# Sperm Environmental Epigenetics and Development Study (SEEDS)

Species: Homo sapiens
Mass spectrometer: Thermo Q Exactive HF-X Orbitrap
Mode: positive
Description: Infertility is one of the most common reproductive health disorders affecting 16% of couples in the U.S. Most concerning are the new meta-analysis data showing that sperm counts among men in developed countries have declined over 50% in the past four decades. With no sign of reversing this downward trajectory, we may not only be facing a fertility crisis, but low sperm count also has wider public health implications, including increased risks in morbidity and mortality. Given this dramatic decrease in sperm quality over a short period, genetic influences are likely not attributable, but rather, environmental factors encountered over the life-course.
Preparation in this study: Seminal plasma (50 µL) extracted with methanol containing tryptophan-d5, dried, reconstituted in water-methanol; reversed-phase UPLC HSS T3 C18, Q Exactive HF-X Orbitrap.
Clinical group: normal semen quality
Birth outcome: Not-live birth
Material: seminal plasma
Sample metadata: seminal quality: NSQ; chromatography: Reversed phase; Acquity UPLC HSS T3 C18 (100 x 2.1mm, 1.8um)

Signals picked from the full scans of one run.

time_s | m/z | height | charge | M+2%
572 | 123.0804 | 4.0e6 | - | -
572 | 199.1480 | 3.9e6 | - | -
572 | 221.1170 | 3.9e6 | - | -
572 | 249.1483 | 3.8e6 | - | -
572 | 203.1429 | 3.8e6 | - | -
572 | 257.1533 | 3.8e6 | - | -
572 | 161.1324 | 3.6e6 | - | -
572 | 215.1429 | 3.5e6 | - | -
572 | 235.1328 | 3.3e6 | - | -
572 | 179.1065 | 3.2e6 | - | -
572 | 251.1275 | 2.9e6 | - | -
572 | 153.0699 | 2.5e6 | - | -
572 | 427.1420 | 2.5e6 | - | -
572 | 395.1808 | 2.5e6 | - | -
572 | 386.1167 | 2.4e6 | - | -
572 | 379.1953 | 2.3e6 | - | -
572 | 221.1535 | 2.3e6 | - | -
572 | 456.2412 | 2.2e6 | - | -
572 | 464.1496 | 2.2e6 | - | -
572 | 422.1383 | 2.1e6 | - | -
572 | 103.0542 | 2.0e6 | - | -
572 | 95.0491 | 2.0e6 | - | -
572 | 247.1691 | 1.9e6 | - | -
572 | 193.1223 | 1.8e6 | - | -
572 | 137.0961 | 1.7e6 | - | -
572 | 365.2316 | 1.6e6 | - | -
572 | 422.1482 | 1.6e6 | - | -
572 | 163.0753 | 1.6e6 | - | -
572 | 85.0648 | 1.5e6 | - | -
572 | 165.0897 | 1.5e6 | - | -
572 | 151.0753 | 1.5e6 | - | -
572 | 436.1541 | 1.5e6 | - | -
572 | 229.1586 | 1.2e6 | - | -
572 | 285.1846 | 1.2e6 | - | -
572 | 111.0805 | 1.1e6 | - | -
572 | 386.2538 | 1.0e6 | - | -
572 | 153.0909 | 1.0e6 | - | -
573 | 812.4145 | 1.1e6 | - | -
576 | 289.2159 | 1.5e7 | - | -
576 | 349.2370 | 1.4e7 | - | -
576 | 275.2004 | 1.3e7 | - | -
576 | 271.2054 | 7.2e6 | - | -
576 | 291.1951 | 6.8e6 | - | -
576 | 427.1620 | 4.4e6 | - | -
576 | 424.1514 | 3.9e6 | - | -
576 | 461.2144 | 3.8e6 | - | -
576 | 407.1523 | 2.4e6 | - | -
576 | 259.1691 | 2.3e6 | - | -
576 | 421.2220 | 1.6e6 | - | -
576 | 195.1379 | 9.8e5 | - | -
577 | 371.1827 | 1.7e7 | 1 | -
577 | 349.2006 | 1.3e7 | 1 | -
579 | 378.2637 | 9.1e6 | - | -
579 | 98.9842 | 7.7e5 | - | -
580 | 163.9766 | 2.4e7 | - | -
580 | 166.9849 | 2.4e7 | - | -
580 | 151.0053 | 1.7e7 | - | -
580 | 132.9583 | 1.4e7 | - | -
580 | 127.0347 | 5.7e6 | - | -
580 | 136.9897 | 5.3e6 | - | -
580 | 155.0295 | 4.0e6 | - | -
580 | 484.3269 | 2.9e6 | - | -
580 | 153.0053 | 2.3e6 | - | -
580 | 193.0836 | 2.3e6 | - | -
580 | 170.9779 | 1.3e6 | - | -
580 | 405.1583 | 1.3e6 | - | -
580 | 83.0216 | 1.1e6 | - | -
580 | 185.0421 | 8.1e5 | - | -
580 | 177.0183 | 8.0e5 | - | -
580 | 411.2351 | 7.8e5 | - | -
580 | 120.9947 | 7.7e5 | - | -
581 | 196.0029 | 2.2e7 | - | -
581 | 173.0288 | 2.0e7 | 1 | -
581 | 118.9791 | 1.9e7 | 1 | 58
581 | 168.9803 | 9.1e6 | - | -
581 | 134.9965 | 7.8e6 | - | -
581 | 129.0303 | 3.9e6 | - | -
581 | 177.0071 | 3.8e6 | - | -
581 | 162.9892 | 3.6e6 | - | -
581 | 407.2039 | 2.6e6 | - | -
581 | 155.1067 | 2.0e6 | - | -
581 | 237.1096 | 1.5e6 | - | -
581 | 245.9852 | 1.3e6 | - | -
581 | 197.0107 | 1.2e6 | - | -
581 | 367.2113 | 1.2e6 | - | -
581 | 159.0132 | 9.7e5 | - | -
581 | 191.9719 | 9.5e5 | - | -
581 | 158.9641 | 8.5e5 | - | -
581 | 146.9741 | 8.1e5 | - | -
583 | 498.2851 | 3.3e6 | 1 | -
583 | 403.2095 | 1.4e6 | - | -
583 | 421.2220 | 1.4e6 | - | -
585 | 247.1329 | 8.8e5 | - | -
585 | 863.6313 | 8.7e5 | - | -
585 | 303.1953 | 8.3e5 | - | -
586 | 281.1898 | 2.7e7 | - | -
586 | 409.1896 | 2.5e7 | 1 | -
586 | 380.2793 | 1.6e7 | - | -
586 | 255.1742 | 1.3e7 | - | -
586 | 415.2065 | 9.6e6 | 1 | -
586 | 219.1379 | 7.0e6 | - | -
586 | 291.1953 | 6.8e6 | - | -
586 | 131.0856 | 6.6e6 | - | -
586 | 334.1223 | 6.6e6 | 1 | -
586 | 91.0543 | 6.5e6 | - | -
586 | 205.1223 | 6.4e6 | - | -
586 | 187.1118 | 6.3e6 | - | -
586 | 407.1514 | 6.3e6 | - | -
586 | 95.0856 | 6.1e6 | - | -
586 | 217.1223 | 6.1e6 | - | -
586 | 171.1168 | 6.1e6 | - | -
586 | 145.1013 | 6.0e6 | - | -
586 | 425.1618 | 5.8e6 | - | -
586 | 81.0699 | 5.8e6 | - | -
586 | 129.0699 | 5.7e6 | - | -
586 | 259.1691 | 5.6e6 | - | -
586 | 203.1066 | 5.1e6 | - | -
586 | 157.1012 | 4.8e6 | - | -
586 | 117.0699 | 4.5e6 | - | -
586 | 105.0699 | 4.4e6 | - | -
586 | 98.3043 | 4.1e6 | - | -
586 | 201.1274 | 4.1e6 | - | -
586 | 143.0856 | 3.9e6 | - | -
586 | 185.1325 | 3.7e6 | - | -
586 | 128.0621 | 3.5e6 | - | -
586 | 185.0961 | 3.1e6 | - | -
586 | 215.1430 | 3.1e6 | - | -
586 | 159.1169 | 3.1e6 | - | -
586 | 155.0856 | 3.0e6 | - | -
586 | 199.1117 | 3.0e6 | - | -
586 | 271.1691 | 3.0e6 | - | -
586 | 233.1535 | 2.9e6 | - | -
586 | 98.3054 | 2.8e6 | - | -
586 | 169.1012 | 2.8e6 | - | -
586 | 119.0856 | 2.7e6 | - | -
586 | 427.1623 | 2.6e6 | - | -
586 | 183.1169 | 2.3e6 | - | -
586 | 94.0414 | 2.3e6 | - | -
586 | 141.0699 | 2.2e6 | - | -
586 | 375.2139 | 2.2e6 | - | -
586 | 173.1325 | 2.1e6 | - | -
586 | 133.1013 | 2.1e6 | - | -
586 | 115.0543 | 2.1e6 | - | -
586 | 207.1379 | 1.9e6 | - | -
586 | 243.1743 | 1.9e6 | - | -
586 | 189.1274 | 1.9e6 | - | -
586 | 161.0962 | 1.8e6 | - | -
586 | 109.0649 | 1.8e6 | - | -
586 | 191.1066 | 1.8e6 | - | -
586 | 231.1379 | 1.8e6 | - | -
586 | 93.0699 | 1.7e6 | - | -
586 | 193.1224 | 1.7e6 | - | -
586 | 173.0961 | 1.7e6 | - | -
586 | 864.2337 | 1.6e6 | - | -
586 | 221.1536 | 1.6e6 | - | -
586 | 227.1793 | 1.6e6 | - | -
586 | 149.0962 | 1.5e6 | - | -
586 | 181.1223 | 1.4e6 | - | -
586 | 159.0805 | 1.3e6 | - | -
586 | 221.1170 | 1.3e6 | - | -
586 | 864.6352 | 1.1e6 | - | -
586 | 167.1065 | 9.5e5 | - | -
586 | 115.0754 | 8.6e5 | - | -
586 | 183.0992 | 8.0e5 | - | -
587 | 297.1848 | 1.6e7 | 1 | -
587 | 488.2983 | 7.4e6 | 1 | -
587 | 407.1740 | 6.9e6 | 1 | -
587 | 486.2827 | 3.6e6 | - | -
587 | 257.1535 | 3.0e6 | - | -
587 | 289.1797 | 2.4e6 | - | -
587 | 423.1465 | 2.3e6 | - | -
587 | 209.1148 | 2.1e6 | - | -
587 | 279.1742 | 1.9e6 | - | -
587 | 863.8319 | 1.9e6 | - | -
587 | 404.1282 | 1.9e6 | - | -
587 | 413.1908 | 1.7e6 | - | -
587 | 864.0327 | 1.7e6 | - | -
587 | 269.1898 | 1.5e6 | - | -
587 | 864.4341 | 1.4e6 | - | -
587 | 405.1363 | 1.4e6 | - | -
587 | 189.0910 | 1.4e6 | - | -
587 | 425.1469 | 1.3e6 | - | -
587 | 347.2217 | 1.1e6 | - | -
587 | 97.8005 | 9.9e5 | - | -
587 | 225.1637 | 9.1e5 | - | -
589 | 238.1413 | 3.0e6 | - | -
589 | 223.0940 | 9.9e5 | - | -
589 | 153.0339 | 9.6e5 | - | -
590 | 371.1828 | 4.6e6 | - | -
591 | 182.0236 | 8.1e6 | - | -
591 | 172.9789 | 1.2e6 | - | -
591 | 197.0063 | 9.1e5 | - | -
591 | 96.0420 | 8.0e5 | - | -
593 | 163.9876 | 6.6e6 | - | -
593 | 380.2794 | 3.5e6 | - | -
593 | 498.2850 | 3.0e6 | - | -
593 | 130.9796 | 1.0e6 | - | -
593 | 117.9893 | 8.5e5 | - | -
596 | 373.1983 | 1.5e7 | 1 | -
596 | 486.2826 | 3.8e6 | 1 | -
597 | 91.0543 | 2.6e7 | 1 | -
597 | 265.2160 | 2.3e7 | 1 | -
597 | 257.1898 | 2.1e7 | 1 | -
597 | 779.4256 | 2.0e7 | - | -
597 | 145.1012 | 1.8e7 | 1 | -
597 | 105.0699 | 1.8e7 | 1 | -
597 | 201.1274 | 1.8e7 | - | -
597 | 131.0856 | 1.6e7 | 1 | -
597 | 245.1899 | 1.6e7 | - | -
597 | 159.1169 | 1.6e7 | - | -
597 | 259.1691 | 1.5e7 | 1 | -
597 | 175.1118 | 1.5e7 | 1 | -
597 | 147.1169 | 1.5e7 | - | -
597 | 219.1379 | 1.4e7 | 1 | -
597 | 331.2265 | 1.3e7 | - | -
597 | 257.1535 | 1.3e7 | - | -
597 | 425.1620 | 1.3e7 | 1 | 56
597 | 121.1012 | 1.2e7 | - | -
597 | 275.1640 | 1.2e7 | - | -
597 | 171.1168 | 1.2e7 | 1 | -
597 | 129.0699 | 1.1e7 | - | -
597 | 143.0856 | 1.1e7 | - | -
597 | 98.3043 | 1.1e7 | - | -
597 | 119.0856 | 1.0e7 | - | -
597 | 233.1535 | 1.0e7 | - | -
597 | 79.3012 | 9.9e6 | - | -
597 | 205.1223 | 9.8e6 | - | -
597 | 235.1328 | 9.7e6 | - | -
597 | 309.2059 | 9.7e6 | - | -
597 | 189.1274 | 9.6e6 | - | -
597 | 117.0699 | 9.6e6 | - | -
597 | 163.1117 | 9.4e6 | - | -
597 | 157.1013 | 9.4e6 | - | -
597 | 217.1223 | 9.2e6 | - | -
597 | 253.1949 | 8.9e6 | - | -
597 | 187.1118 | 8.9e6 | - | -
597 | 128.0621 | 8.9e6 | - | -
597 | 95.0856 | 8.8e6 | - | -
597 | 88.3063 | 8.7e6 | - | -
597 | 83.8038 | 8.6e6 | - | -
597 | 93.0699 | 8.5e6 | - | -
597 | 107.0492 | 7.7e6 | - | -
597 | 247.1692 | 7.6e6 | - | -
597 | 207.1379 | 7.5e6 | - | -
597 | 409.1983 | 7.4e6 | - | -
597 | 406.1436 | 7.3e6 | - | -
597 | 221.1536 | 7.2e6 | 1 | -
597 | 367.2478 | 7.1e6 | - | -
597 | 94.0414 | 7.1e6 | - | -
597 | 98.3054 | 7.0e6 | - | -
597 | 107.0856 | 7.0e6 | - | -
597 | 183.1169 | 6.9e6 | - | -
597 | 255.1742 | 6.7e6 | - | -
597 | 115.0543 | 6.5e6 | - | -
597 | 185.1325 | 6.5e6 | - | -
597 | 109.0649 | 6.4e6 | - | -
597 | 763.4615 | 6.4e6 | - | -
597 | 133.1012 | 6.4e6 | - | -
597 | 407.1520 | 6.3e6 | 1 | 26
597 | 227.1793 | 6.2e6 | - | -
597 | 173.1325 | 6.1e6 | - | -
597 | 293.2108 | 6.0e6 | - | -
597 | 247.2055 | 5.9e6 | - | -
597 | 81.0699 | 5.9e6 | - | -
597 | 191.1066 | 5.7e6 | - | -
597 | 121.0649 | 5.5e6 | - | -
597 | 155.0856 | 5.3e6 | - | -
597 | 307.2267 | 5.2e6 | - | -
597 | 209.1170 | 5.1e6 | - | -
597 | 193.1223 | 5.0e6 | - | -
597 | 203.1430 | 5.0e6 | - | -
597 | 141.0699 | 5.0e6 | - | -
597 | 145.0649 | 5.0e6 | - | -
597 | 372.2057 | 4.8e6 | - | -
597 | 133.0649 | 4.8e6 | - | -
597 | 147.0805 | 4.8e6 | - | -
597 | 239.1793 | 4.7e6 | - | -
597 | 287.2004 | 4.7e6 | - | -
597 | 109.1013 | 4.6e6 | - | -
597 | 161.0961 | 4.6e6 | - | -
597 | 199.1117 | 4.4e6 | - | -
597 | 135.1169 | 4.4e6 | - | -
597 | 177.1274 | 4.3e6 | - | -
597 | 169.1012 | 4.2e6 | - | -
597 | 215.1430 | 4.1e6 | - | -
597 | 197.1325 | 4.0e6 | - | -
597 | 231.1379 | 4.0e6 | - | -
597 | 159.0805 | 3.9e6 | - | -
597 | 229.1586 | 3.8e6 | - | -
597 | 187.1482 | 3.7e6 | - | -
597 | 85.0648 | 3.7e6 | - | -
597 | 173.0961 | 3.6e6 | - | -
597 | 191.1430 | 3.4e6 | - | -
597 | 229.1950 | 3.3e6 | - | -
597 | 381.2109 | 3.3e6 | - | -
597 | 135.0805 | 3.3e6 | - | -
597 | 161.1325 | 3.3e6 | - | -
597 | 165.1274 | 3.2e6 | - | -
597 | 213.1637 | 3.2e6 | - | -
597 | 95.0492 | 3.2e6 | - | -
597 | 149.0962 | 2.9e6 | - | -
597 | 245.1536 | 2.8e6 | - | -
597 | 199.1481 | 2.8e6 | - | -
597 | 429.1577 | 2.7e6 | - | -
597 | 241.1585 | 2.7e6 | - | -
597 | 209.1536 | 2.7e6 | - | -
597 | 305.2110 | 2.5e6 | - | -
597 | 203.1066 | 2.4e6 | - | -
597 | 390.2160 | 2.4e6 | - | -
597 | 195.1380 | 2.3e6 | - | -
597 | 397.1964 | 2.2e6 | - | -
597 | 466.1654 | 2.2e6 | - | -
597 | 123.0805 | 2.1e6 | - | -
597 | 253.1432 | 2.1e6 | - | -
597 | 231.1743 | 2.1e6 | - | -
597 | 217.1587 | 2.0e6 | - | -
597 | 391.1793 | 2.0e6 | - | -
597 | 125.0962 | 2.0e6 | - | -
597 | 239.1429 | 1.9e6 | - | -
597 | 111.0805 | 1.9e6 | - | -
597 | 123.0441 | 1.9e6 | - | -
597 | 181.1223 | 1.8e6 | - | -
597 | 153.0910 | 1.8e6 | - | -
597 | 116.0621 | 1.8e6 | - | -
597 | 149.1325 | 1.7e6 | - | -
597 | 151.1118 | 1.6e6 | - | -
597 | 429.1758 | 1.6e6 | - | -
597 | 137.0962 | 1.6e6 | - | -
597 | 235.1692 | 1.6e6 | - | -
597 | 123.1169 | 1.6e6 | - | -
597 | 97.0649 | 1.5e6 | - | -
597 | 205.1587 | 1.5e6 | - | -
597 | 223.1327 | 1.4e6 | - | -
597 | 179.1066 | 1.4e6 | - | -
597 | 237.1483 | 1.2e6 | - | -
597 | 83.0491 | 8.0e5 | - | -
598 | 415.2065 | 4.7e6 | - | -
598 | 200.1645 | 3.9e6 | - | -
598 | 302.2325 | 3.7e6 | - | -
598 | 438.1696 | 1.3e6 | - | -
599 | 254.1726 | 3.4e6 | - | -
599 | 222.1464 | 1.8e6 | - | -
599 | 463.2301 | 1.2e6 | - | -
600 | 490.2912 | 1.3e7 | - | -
600 | 261.1848 | 9.3e6 | 1 | -
600 | 223.1692 | 1.3e6 | - | -
600 | 115.0754 | 1.1e6 | - | -
601 | 378.2636 | 1.5e6 | - | -
601 | 155.1067 | 1.1e6 | - | -
603 | 125.0390 | 3.1e6 | - | -
603 | 195.0992 | 3.1e6 | - | -
603 | 299.1100 | 2.6e6 | - | -
603 | 203.0525 | 2.0e6 | - | -
603 | 367.2113 | 1.6e6 | - | -
603 | 174.0288 | 1.4e6 | - | -
603 | 405.1585 | 1.1e6 | - | -
603 | 159.0132 | 8.0e5 | - | -
604 | 163.9767 | 2.5e7 | - | -
604 | 323.1827 | 2.3e7 | - | -
604 | 173.0289 | 1.9e7 | 1 | -
604 | 498.2851 | 1.3e7 | 1 | -
604 | 265.1797 | 1.0e7 | - | -
604 | 263.1640 | 5.9e6 | - | -
604 | 161.0122 | 2.7e6 | - | -
604 | 281.1747 | 1.6e6 | - | -
604 | 227.1253 | 1.4e6 | - | -
604 | 443.2040 | 1.2e6 | - | -
604 | 104.9634 | 1.1e6 | - | -
606 | 117.0911 | 5.7e6 | - | -
606 | 415.2085 | 4.2e6 | 1 | -
606 | 380.2794 | 1.8e6 | - | -
607 | 387.1776 | 1.7e7 | - | -
607 | 347.1851 | 1.0e7 | - | -
607 | 407.1740 | 1.9e6 | 1 | -
607 | 334.1225 | 8.8e5 | - | -
609 | 464.3007 | 1.1e7 | 1 | -
609 | 463.2302 | 1.3e6 | - | -
609 | 237.1096 | 1.2e6 | - | -
609 | 423.2375 | 9.9e5 | - | -
609 | 421.2221 | 7.9e5 | - | -
610 | 295.1691 | 2.0e6 | - | -
612 | 299.2004 | 2.6e7 | 1 | -
612 | 409.1897 | 1.0e7 | 1 | -
612 | 263.2005 | 9.2e6 | 1 | -
612 | 273.1848 | 5.8e6 | 1 | -
612 | 289.2161 | 4.2e6 | - | -
612 | 500.3009 | 3.9e6 | 1 | -
612 | 425.1622 | 3.7e6 | - | -
612 | 121.1013 | 3.3e6 | - | -
612 | 291.1954 | 2.7e6 | - | -
612 | 259.1692 | 2.5e6 | - | -
612 | 271.2055 | 2.4e6 | - | -
612 | 275.2005 | 2.3e6 | - | -
612 | 406.1439 | 2.2e6 | - | -
612 | 281.1899 | 2.0e6 | - | -
612 | 427.1625 | 2.0e6 | - | -
612 | 245.1900 | 1.8e6 | - | -
612 | 149.0107 | 1.7e6 | - | -
612 | 147.1170 | 1.3e6 | - | -
612 | 213.1097 | 1.1e6 | - | -
